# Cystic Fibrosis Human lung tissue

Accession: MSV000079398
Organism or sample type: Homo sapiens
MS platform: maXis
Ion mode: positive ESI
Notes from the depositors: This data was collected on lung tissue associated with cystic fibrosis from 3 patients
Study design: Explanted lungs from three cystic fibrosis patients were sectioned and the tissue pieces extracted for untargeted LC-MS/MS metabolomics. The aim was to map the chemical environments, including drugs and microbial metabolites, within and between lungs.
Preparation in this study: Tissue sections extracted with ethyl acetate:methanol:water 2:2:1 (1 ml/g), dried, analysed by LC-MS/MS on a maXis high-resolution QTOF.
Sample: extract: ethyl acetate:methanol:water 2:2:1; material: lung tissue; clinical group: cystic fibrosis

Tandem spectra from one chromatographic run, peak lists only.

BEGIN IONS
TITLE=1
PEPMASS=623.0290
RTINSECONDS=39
269.935 42
351.958 29
415.971 47
455.993 41
475.997 30
477.978 58
540.000 83
558.018 34
623.034 100
END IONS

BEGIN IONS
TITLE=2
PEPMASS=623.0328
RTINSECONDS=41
311.953 28
331.951 25
393.964 31
415.969 22
475.994 54
477.992 31
540.013 100
623.034 61
END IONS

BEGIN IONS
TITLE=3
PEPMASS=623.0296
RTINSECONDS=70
125.994 43
289.943 45
331.949 52
351.949 31
393.973 65
395.960 57
413.976 33
415.968 36
457.973 51
476.001 49
477.991 80
540.007 81
558.014 61
623.033 100
END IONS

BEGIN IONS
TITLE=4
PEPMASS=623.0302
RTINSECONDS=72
212.919 32
287.950 60
289.940 31
290.917 34
291.940 30
331.958 59
351.961 29
393.975 60
413.979 30
475.990 40
477.986 32
540.003 100
558.016 51
623.035 98
END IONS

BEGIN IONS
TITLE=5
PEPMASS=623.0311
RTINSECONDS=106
206.970 28
274.933 31
289.944 25
336.961 22
373.961 24
393.975 20
415.956 38
457.980 22
475.987 21
477.992 26
540.005 58
541.010 25
558.014 24
623.033 100
END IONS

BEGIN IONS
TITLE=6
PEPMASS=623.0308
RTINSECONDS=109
267.936 22
287.943 32
329.960 26
331.954 23
332.933 22
351.955 23
393.974 60
455.991 24
475.996 20
477.989 56
540.009 68
558.019 28
623.030 100
END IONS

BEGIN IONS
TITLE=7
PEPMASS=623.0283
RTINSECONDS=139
351.966 25
352.939 25
373.960 20
391.973 31
413.979 28
455.983 19
477.985 30
540.002 61
540.994 24
558.025 24
623.030 100
END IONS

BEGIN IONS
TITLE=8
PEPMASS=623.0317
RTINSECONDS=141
311.949 34
393.971 35
415.967 61
455.990 54
475.987 66
477.977 53
540.005 100
541.005 24
558.021 37
623.025 55
END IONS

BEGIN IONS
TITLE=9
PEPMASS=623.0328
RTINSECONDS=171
353.955 20
415.980 28
477.983 50
540.011 33
541.007 20
558.014 22
623.028 100
END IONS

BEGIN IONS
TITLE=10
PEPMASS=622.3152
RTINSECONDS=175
203.103 37
231.097 43
393.972 41
477.993 32
539.997 100
558.013 43
620.333 31
622.306 33
END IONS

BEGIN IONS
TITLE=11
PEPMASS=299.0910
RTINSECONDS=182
98.096 2
116.070 3
158.117 13
159.119 3
296.213 9
296.716 100
297.217 36
END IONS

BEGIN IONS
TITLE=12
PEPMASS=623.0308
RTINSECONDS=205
290.923 25
351.963 42
393.965 44
413.983 27
415.975 22
457.966 24
475.990 47
477.991 28
540.007 52
623.031 100
END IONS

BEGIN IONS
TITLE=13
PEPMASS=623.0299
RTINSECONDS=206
287.938 43
391.976 37
415.969 35
477.986 36
493.999 32
539.999 100
619.968 54
623.029 86
END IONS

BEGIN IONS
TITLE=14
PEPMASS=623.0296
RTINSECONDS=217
110.069 43
227.101 30
244.128 32
415.981 34
417.219 39
477.975 25
478.007 29
539.996 92
558.018 29
620.294 25
620.814 36
623.031 100
END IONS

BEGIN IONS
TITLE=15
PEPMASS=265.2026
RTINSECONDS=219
112.111 4
147.114 4
162.126 4
171.118 4
198.154 21
206.170 8
207.161 13
214.168 8
235.172 6
244.179 61
245.187 4
253.197 4
256.193 4
265.203 100
END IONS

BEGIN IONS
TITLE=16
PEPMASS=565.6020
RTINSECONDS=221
129.102 49
130.088 8
130.103 7
147.112 11
185.092 7
213.087 9
215.137 9
226.116 13
240.131 16
244.126 11
262.140 15
409.207 14
411.186 7
565.602 100
END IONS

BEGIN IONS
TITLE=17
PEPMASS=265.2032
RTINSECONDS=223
100.076 2
107.085 2
145.099 2
159.115 2
198.155 14
206.170 6
207.161 6
214.168 3
215.176 2
235.173 13
244.179 39
245.184 2
256.198 5
265.203 100
END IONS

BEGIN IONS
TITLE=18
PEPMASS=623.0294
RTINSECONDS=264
331.952 36
393.969 40
413.986 33
416.949 30
455.987 39
475.999 31
477.982 27
539.990 28
558.017 55
623.025 100
END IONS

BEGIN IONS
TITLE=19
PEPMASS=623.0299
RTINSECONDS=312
287.944 15
289.946 16
331.954 30
351.958 19
391.979 14
393.971 45
413.976 31
415.975 21
455.986 44
475.993 32
477.994 52
540.006 100
558.015 51
623.034 33
END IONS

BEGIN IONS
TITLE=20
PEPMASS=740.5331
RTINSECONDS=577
109.102 12
120.966 17
124.998 11
135.113 7
146.982 46
164.009 12
184.074 100
279.269 10
537.483 9
556.508 16
557.494 7
577.509 15
600.491 7
603.530 9
END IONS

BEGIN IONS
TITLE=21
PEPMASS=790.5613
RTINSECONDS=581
146.981 11
184.072 100
185.077 14
186.075 11
187.083 6
603.529 16
605.486 7
605.542 13
650.522 6
786.590 18
787.597 8
788.544 10
788.592 6
790.568 26
END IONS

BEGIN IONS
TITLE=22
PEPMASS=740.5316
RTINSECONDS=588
124.999 6
146.982 30
164.007 12
184.073 100
279.268 6
308.289 5
349.212 5
379.285 5
380.286 4
537.490 10
559.470 5
577.518 6
578.521 6
603.530 6
END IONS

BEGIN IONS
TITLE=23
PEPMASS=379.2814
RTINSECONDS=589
336.166 4
347.289 3
379.282 100
END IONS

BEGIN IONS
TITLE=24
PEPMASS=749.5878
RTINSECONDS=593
146.980 5
184.073 100
185.078 13
389.303 19
553.355 6
605.547 5
612.439 9
745.555 6
746.557 15
747.566 13
749.594 14
END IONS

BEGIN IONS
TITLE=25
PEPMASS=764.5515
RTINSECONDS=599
98.984 3
125.001 4
146.981 3
184.073 100
185.073 8
186.079 5
279.264 3
577.513 3
603.527 3
627.528 6
760.571 3
761.584 4
764.555 8
END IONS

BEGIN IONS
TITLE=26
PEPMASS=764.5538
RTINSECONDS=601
104.107 4
125.000 4
146.981 5
164.005 4
184.073 100
185.075 7
625.520 2
760.574 6
761.576 3
764.556 4
END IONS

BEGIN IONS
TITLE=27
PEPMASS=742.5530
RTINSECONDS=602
125.000 6
146.980 16
184.072 100
185.073 5
265.251 4
537.485 9
559.480 5
603.533 20
604.535 5
605.562 5
739.512 6
740.533 9
742.561 27
END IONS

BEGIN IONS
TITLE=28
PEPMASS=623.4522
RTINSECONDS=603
124.082 39
128.958 18
133.087 91
158.964 17
177.111 28
184.074 54
199.122 29
269.938 17
311.958 17
413.979 17
477.992 23
540.009 100
558.010 26
623.452 21
END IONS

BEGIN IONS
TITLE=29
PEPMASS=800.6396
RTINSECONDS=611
146.980 11
184.073 100
185.077 11
790.567 6
796.615 18
797.616 20
798.603 8
800.641 5
END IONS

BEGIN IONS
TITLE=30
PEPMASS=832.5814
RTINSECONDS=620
146.981 30
184.073 100
262.252 5
627.538 11
647.510 8
649.514 18
650.526 10
652.538 6
652.602 5
830.565 9
832.589 55
END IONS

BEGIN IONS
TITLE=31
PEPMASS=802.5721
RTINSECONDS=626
146.980 69
149.130 8
184.072 100
185.076 26
186.072 10
293.280 9
601.522 28
623.499 29
624.494 8
747.487 14
798.614 11
799.612 9
800.645 20
802.573 34
END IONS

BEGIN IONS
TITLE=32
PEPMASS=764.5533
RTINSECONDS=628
95.085 3
98.985 3
109.100 4
121.102 3
125.000 25
146.982 34
184.074 100
185.077 16
186.077 5
279.267 13
327.225 5
563.504 8
705.482 7
764.554 12
END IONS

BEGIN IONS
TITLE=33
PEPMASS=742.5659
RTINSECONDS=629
125.000 6
146.981 7
184.073 100
185.077 8
537.487 4
538.490 2
603.531 4
740.557 2
742.571 34
END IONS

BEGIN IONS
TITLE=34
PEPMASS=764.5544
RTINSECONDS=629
124.999 3
146.981 13
184.073 100
185.075 6
279.265 2
563.494 2
705.475 3
760.574 5
761.580 2
762.593 2
764.556 20
END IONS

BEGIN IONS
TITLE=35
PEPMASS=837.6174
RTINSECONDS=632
125.000 8
146.981 11
157.097 4
184.073 100
185.080 6
207.996 3
650.518 3
651.524 4
653.611 6
769.548 3
833.580 10
834.599 20
835.601 12
837.627 12
END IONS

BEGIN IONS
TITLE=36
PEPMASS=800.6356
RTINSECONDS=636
124.998 8
146.983 7
184.073 100
185.076 16
795.618 6
796.619 22
797.615 27
798.627 14
800.635 11
END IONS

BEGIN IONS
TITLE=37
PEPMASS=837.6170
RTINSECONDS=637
124.998 4
146.980 11
184.073 100
185.075 6
186.076 3
651.514 5
652.578 3
652.611 3
653.542 4
833.579 6
834.593 15
835.599 7
835.663 6
837.609 18
END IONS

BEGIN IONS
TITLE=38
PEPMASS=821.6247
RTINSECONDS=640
125.000 10
146.979 17
184.072 100
185.076 6
186.078 5
216.933 5
760.505 5
760.559 5
817.587 12
818.595 18
819.604 15
821.619 20
END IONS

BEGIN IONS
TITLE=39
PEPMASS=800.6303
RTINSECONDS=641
124.999 6
146.982 13
184.074 100
185.076 17
768.571 4
796.520 5
796.618 27
797.624 16
798.618 12
800.623 12
END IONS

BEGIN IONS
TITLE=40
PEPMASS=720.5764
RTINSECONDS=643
125.001 3
184.073 100
185.075 7
577.520 2
718.571 13
720.575 20
END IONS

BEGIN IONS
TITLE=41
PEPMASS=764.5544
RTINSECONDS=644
124.998 4
146.981 21
184.073 100
185.076 10
186.079 5
279.269 8
563.506 4
585.479 5
627.532 5
760.574 11
761.584 8
762.523 4
762.589 6
764.552 16
END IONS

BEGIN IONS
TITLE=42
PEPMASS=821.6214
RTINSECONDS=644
146.981 5
184.073 100
185.074 4
186.075 5
784.582 3
806.560 4
810.594 5
817.577 9
818.594 7
819.603 7
821.624 16
END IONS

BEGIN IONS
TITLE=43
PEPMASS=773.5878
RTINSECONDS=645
124.999 5
146.979 2
184.073 100
185.077 6
769.584 5
770.595 7
771.597 4
773.591 11
END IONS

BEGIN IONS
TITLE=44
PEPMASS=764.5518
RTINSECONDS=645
124.999 3
146.980 17
184.073 100
185.074 9
186.073 4
279.271 4
581.480 3
627.532 4
760.572 9
761.580 8
762.585 3
764.551 15
END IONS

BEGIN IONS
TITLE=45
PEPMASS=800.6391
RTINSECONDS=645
125.000 7
146.979 10
184.073 100
185.077 16
186.072 4
742.533 3
768.588 6
796.600 13
797.607 17
798.536 5
798.611 10
800.649 9
END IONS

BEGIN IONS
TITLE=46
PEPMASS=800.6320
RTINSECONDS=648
124.998 3
146.981 9
184.072 100
185.074 6
186.079 4
619.503 3
623.500 3
796.597 11
797.539 3
797.621 14
798.590 11
END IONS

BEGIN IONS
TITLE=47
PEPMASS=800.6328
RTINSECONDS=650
121.100 5
124.999 6
146.982 10
184.072 100
185.075 17
768.559 3
790.565 4
796.617 16
797.516 3
797.604 20
798.579 11
800.623 7
END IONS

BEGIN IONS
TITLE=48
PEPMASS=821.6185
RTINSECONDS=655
98.985 2
104.106 3
125.001 12
146.982 23
166.062 2
184.074 100
185.075 17
186.078 3
570.522 3
615.535 3
634.520 2
635.528 3
818.597 4
821.618 5
END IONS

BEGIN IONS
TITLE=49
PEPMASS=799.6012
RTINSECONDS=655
125.001 2
146.981 9
184.073 100
185.075 11
765.551 3
795.605 14
796.612 26
797.613 8
799.594 8
END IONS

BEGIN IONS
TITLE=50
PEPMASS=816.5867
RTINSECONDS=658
146.981 11
184.073 100
185.075 7
186.076 5
629.535 4
633.521 4
635.498 4
758.508 6
812.615 8
813.610 10
813.683 18
814.548 10
814.686 17
816.584 34
END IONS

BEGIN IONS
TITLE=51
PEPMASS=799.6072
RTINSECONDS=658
124.998 7
146.983 3
166.067 3
184.073 100
185.076 10
769.565 2
795.606 12
796.612 19
797.614 11
799.607 13
END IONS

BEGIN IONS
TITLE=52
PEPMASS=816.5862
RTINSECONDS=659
124.998 6
146.980 14
184.073 100
185.075 12
186.075 3
611.543 3
629.546 7
630.547 3
757.508 6
812.611 5
813.625 9
813.684 17
814.682 9
816.583 20
END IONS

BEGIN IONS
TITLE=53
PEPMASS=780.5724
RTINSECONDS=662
124.998 6
146.982 10
184.073 100
185.077 2
390.280 4
576.504 2
597.484 4
598.470 2
744.583 3
756.546 2
769.590 3
776.540 2
778.581 4
780.577 14
END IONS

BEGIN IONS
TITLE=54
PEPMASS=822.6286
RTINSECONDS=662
125.003 4
146.980 6
184.074 100
185.078 9
768.589 3
818.591 4
819.594 3
820.612 25
822.629 16
END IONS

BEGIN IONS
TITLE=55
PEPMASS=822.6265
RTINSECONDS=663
125.000 6
146.981 16
184.073 100
185.072 10
570.524 3
571.535 3
804.559 3
810.586 3
818.585 6
819.613 3
820.612 27
822.628 23
END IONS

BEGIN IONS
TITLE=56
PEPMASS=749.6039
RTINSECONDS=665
124.999 3
184.073 100
185.075 9
186.075 3
361.274 6
362.276 2
392.291 4
611.537 2
745.588 7
746.600 19
747.604 17
END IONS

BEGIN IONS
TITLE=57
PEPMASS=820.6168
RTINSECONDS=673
125.001 3
146.980 8
184.073 100
185.076 6
573.481 4
649.523 6
756.555 4
810.599 18
811.606 12
812.594 4
816.582 6
817.593 8
818.599 9
820.619 16
END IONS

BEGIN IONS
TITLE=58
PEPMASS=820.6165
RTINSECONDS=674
125.001 8
146.981 10
184.073 100
185.078 21
186.073 7
649.512 8
650.527 6
756.554 5
810.596 13
811.608 14
816.589 6
816.710 6
818.602 9
820.617 29
END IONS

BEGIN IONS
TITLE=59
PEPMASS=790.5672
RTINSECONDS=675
125.000 7
146.982 13
184.073 100
185.075 9
603.537 9
604.531 5
605.546 8
606.545 6
734.563 6
756.551 6
786.597 10
787.602 8
788.622 5
790.569 8
END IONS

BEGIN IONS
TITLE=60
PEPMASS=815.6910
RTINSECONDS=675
124.999 4
184.074 100
185.077 17
186.078 3
629.548 2
811.603 23
812.607 21
813.613 8
813.686 4
815.701 2
END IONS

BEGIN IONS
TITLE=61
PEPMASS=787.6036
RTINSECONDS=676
125.000 7
146.979 13
184.073 100
185.077 10
603.534 6
604.529 3
734.562 5
735.570 7
756.557 3
757.555 4
783.571 5
784.583 23
785.584 14
787.602 6
END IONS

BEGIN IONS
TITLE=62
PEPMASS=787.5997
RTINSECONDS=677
125.001 6
146.981 12
184.074 100
185.075 8
603.535 6
735.573 6
736.586 5
756.549 7
757.556 8
782.583 5
783.572 15
784.586 29
785.586 13
787.606 10
END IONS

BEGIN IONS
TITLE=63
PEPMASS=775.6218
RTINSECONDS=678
146.980 2
184.074 100
185.076 9
186.076 2
361.279 2
756.551 3
771.606 6
772.616 20
773.621 14
775.625 5
END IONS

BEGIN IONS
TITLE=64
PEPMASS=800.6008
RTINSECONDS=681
125.001 4
146.978 4
184.072 100
185.075 5
186.076 5
756.551 7
760.575 6
761.582 6
782.570 6
784.555 4
796.620 15
797.622 12
798.602 9
800.597 11
END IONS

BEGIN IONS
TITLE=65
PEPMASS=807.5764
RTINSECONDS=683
184.074 100
185.075 3
END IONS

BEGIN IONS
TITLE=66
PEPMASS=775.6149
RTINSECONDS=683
146.983 2
184.074 100
185.075 6
186.078 6
361.276 2
387.289 3
756.544 3
760.595 3
771.618 6
772.614 29
773.618 13
END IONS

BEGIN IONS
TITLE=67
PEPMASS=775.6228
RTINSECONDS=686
125.001 4
146.982 5
184.073 100
185.076 8
387.285 3
392.294 3
637.555 3
771.605 4
772.613 22
773.622 13
775.622 6
END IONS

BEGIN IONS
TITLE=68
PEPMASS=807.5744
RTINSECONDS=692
184.074 100
185.075 3
END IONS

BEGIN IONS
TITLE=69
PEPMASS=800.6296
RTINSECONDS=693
146.982 7
164.010 5
184.073 100
185.076 11
756.553 5
760.581 5
761.603 4
774.520 4
782.557 6
783.577 7
796.604 8
797.621 11
798.622 7
800.625 12
END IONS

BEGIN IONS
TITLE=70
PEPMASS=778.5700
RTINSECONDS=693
146.981 31
184.073 100
185.076 11
239.234 6
392.291 6
577.513 12
599.498 12
756.544 7
774.535 7
774.612 8
775.547 6
775.629 10
776.562 9
778.568 15
END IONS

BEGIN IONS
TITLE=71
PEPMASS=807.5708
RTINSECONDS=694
184.073 100
185.075 3
END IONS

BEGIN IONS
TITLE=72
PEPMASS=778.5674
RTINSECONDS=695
124.999 7
146.982 50
164.006 7
184.073 100
185.077 9
387.287 13
577.525 13
599.498 10
774.576 6
774.621 7
775.546 6
775.629 10
776.575 11
778.566 20
END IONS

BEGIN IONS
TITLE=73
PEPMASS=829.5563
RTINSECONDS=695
124.998 6
146.981 25
184.073 100
185.077 11
489.242 8
552.509 7
627.538 12
649.519 20
650.516 8
757.553 6
773.505 10
826.663 5
827.666 8
829.554 19
END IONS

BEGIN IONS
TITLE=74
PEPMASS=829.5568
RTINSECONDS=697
124.997 6
146.982 27
184.072 100
185.076 6
186.080 5
341.303 7
627.531 7
649.517 16
650.515 10
756.552 6
757.539 10
773.511 9
826.646 8
829.563 17
END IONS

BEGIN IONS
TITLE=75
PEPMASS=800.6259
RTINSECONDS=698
125.000 9
146.981 15
184.073 100
185.074 14
599.501 6
760.590 6
761.585 6
782.568 9
783.578 12
796.532 6
796.618 17
797.620 16
798.552 6
798.631 10
END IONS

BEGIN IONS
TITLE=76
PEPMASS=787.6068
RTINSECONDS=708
124.997 3
146.980 9
184.074 100
185.077 9
186.079 3
335.259 3
337.275 4
597.490 4
600.510 3
783.565 13
784.579 12
785.582 5
785.650 6
787.607 14
END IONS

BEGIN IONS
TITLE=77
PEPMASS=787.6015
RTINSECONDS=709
146.981 10
184.074 100
185.076 8
313.272 3
578.525 3
597.487 7
598.493 4
600.501 3
782.571 3
783.567 16
784.572 14
785.586 6
785.644 6
787.602 12
END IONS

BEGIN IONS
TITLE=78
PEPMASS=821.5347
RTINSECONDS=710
146.981 20
184.073 100
339.280 7
551.500 7
573.488 8
599.487 7
697.468 6
756.554 13
760.590 14
761.586 7
782.568 7
810.583 7
819.537 9
819.601 8
END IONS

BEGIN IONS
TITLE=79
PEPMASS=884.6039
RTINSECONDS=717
184.072 4
283.016 9
347.095 3
365.106 2
601.524 2
882.500 2
884.604 100
END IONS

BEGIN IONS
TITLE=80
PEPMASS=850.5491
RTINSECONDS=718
146.980 42
184.072 100
185.076 6
575.498 23
576.500 6
577.514 11
599.494 26
600.499 15
723.495 17
725.532 6
782.561 50
783.559 23
848.647 9
850.543 55
END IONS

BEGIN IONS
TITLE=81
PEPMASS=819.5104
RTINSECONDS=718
146.980 15
184.072 100
186.076 14
195.001 18
339.288 12
340.287 12
362.274 13
459.248 10
481.227 11
760.580 14
782.557 12
815.688 11
817.497 25
819.510 21
END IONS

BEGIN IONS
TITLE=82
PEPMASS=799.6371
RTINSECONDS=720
124.999 4
146.982 5
184.073 100
185.076 7
339.286 4
761.586 3
782.560 3
783.573 4
795.525 4
795.606 4
796.524 6
796.617 11
797.627 12
799.641 8
END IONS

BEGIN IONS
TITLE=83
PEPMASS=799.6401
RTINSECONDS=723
124.998 4
146.984 4
184.074 100
185.076 7
760.579 4
782.565 5
783.578 4
795.518 5
795.605 5
796.519 5
796.620 13
797.519 4
797.621 9
799.644 7
END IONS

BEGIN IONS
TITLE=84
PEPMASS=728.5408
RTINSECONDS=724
146.977 5
184.072 100
185.079 6
308.296 6
339.288 28
340.292 12
390.271 7
392.288 9
462.303 5
587.535 7
700.480 6
724.528 6
725.511 7
726.531 7
END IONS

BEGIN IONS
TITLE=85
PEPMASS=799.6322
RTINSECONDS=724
124.999 4
146.980 6
184.073 100
185.077 9
760.592 3
782.570 5
783.576 4
784.575 3
795.512 4
795.617 3
796.520 6
796.614 12
797.617 4
799.634 7
END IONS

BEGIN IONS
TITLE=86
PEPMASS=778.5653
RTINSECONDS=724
124.999 7
146.981 41
184.073 100
185.075 9
265.249 6
467.256 7
577.520 13
599.496 14
723.497 6
761.581 6
772.612 6
774.626 9
776.525 10
778.556 10
END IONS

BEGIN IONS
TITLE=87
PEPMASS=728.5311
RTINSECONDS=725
125.003 5
135.118 5
184.073 100
185.074 4
308.297 5
339.289 22
340.291 6
390.272 11
392.297 7
462.289 4
587.537 7
588.537 7
678.499 4
728.524 37
END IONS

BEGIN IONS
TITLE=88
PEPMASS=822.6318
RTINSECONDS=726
146.982 7
184.072 100
195.002 20
339.291 6
364.303 8
459.247 5
551.499 9
626.521 7
756.544 9
761.580 10
819.516 20
820.522 13
820.615 18
822.634 15
END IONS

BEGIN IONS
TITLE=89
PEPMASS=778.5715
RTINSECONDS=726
125.000 7
146.981 40
184.073 100
185.074 16
265.258 6
325.275 5
577.512 12
599.495 9
600.497 6
723.502 6
760.587 7
774.623 8
776.527 9
778.570 8
END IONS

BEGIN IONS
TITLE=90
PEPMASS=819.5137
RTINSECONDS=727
146.983 7
184.073 100
195.002 33
339.284 20
340.294 7
363.285 7
625.519 11
626.522 19
627.517 7
628.527 9
760.581 12
815.489 10
816.693 8
819.512 32
END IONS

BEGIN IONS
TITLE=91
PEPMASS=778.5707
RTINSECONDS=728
125.001 6
146.982 33
184.073 100
185.083 6
247.244 5
571.471 5
577.521 17
578.516 5
593.444 8
599.503 15
774.626 8
775.630 5
776.521 21
778.574 14
END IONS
